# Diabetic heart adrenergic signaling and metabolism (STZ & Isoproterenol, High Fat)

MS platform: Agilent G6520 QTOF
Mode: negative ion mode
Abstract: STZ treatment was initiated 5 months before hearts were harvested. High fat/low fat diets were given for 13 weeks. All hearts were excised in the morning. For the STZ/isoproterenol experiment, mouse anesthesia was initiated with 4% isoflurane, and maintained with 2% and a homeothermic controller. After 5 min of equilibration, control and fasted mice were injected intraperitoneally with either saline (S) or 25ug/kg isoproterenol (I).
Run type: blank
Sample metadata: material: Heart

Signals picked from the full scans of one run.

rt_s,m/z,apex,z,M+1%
1626,404.236,7.3e2,-,-
1627,463.276,7.9e2,-,-
1627,505.270,6.6e2,-,-
1627,271.097,5.7e2,-,-
1628,489.282,1.2e3,-,-
1628,318.886,8.1e2,-,-
1628,711.940,8.0e2,-,-
1628,617.345,8.0e2,-,-
1628,192.071,6.0e2,-,-
1629,447.278,1.3e3,-,-
1629,176.896,7.8e2,-,-
1629,120.039,7.2e2,-,-
1629,515.168,6.0e2,-,-
1630,330.978,9.7e2,-,-
1630,247.045,8.5e2,-,-
1630,475.303,8.0e2,-,-
1630,311.116,7.5e2,-,-
1630,617.357,6.0e2,-,-
1630,197.959,5.9e2,-,-
1630,789.992,5.4e2,-,-
1631,396.863,1.2e3,-,-
1631,594.967,9.3e2,-,-
1631,213.186,9.2e2,-,-
1631,219.847,6.3e2,-,-
1632,325.181,6.9e2,-,-
1632,991.944,6.1e2,-,-
1632,565.065,5.6e2,-,-
1632,271.228,5.4e2,-,-
1632,347.089,5.3e2,-,-
1633,383.068,9.5e2,-,-
1633,523.100,9.2e2,-,-
1633,335.904,8.8e2,-,-
1633,332.913,8.7e2,-,-
1633,463.113,8.1e2,-,-
1633,268.901,6.4e2,-,-
1633,468.129,5.4e2,-,-
1633,345.081,5.3e2,-,-
1634,259.922,1.3e3,-,-
1634,503.282,9.8e2,-,-
1635,448.267,8.9e2,-,-
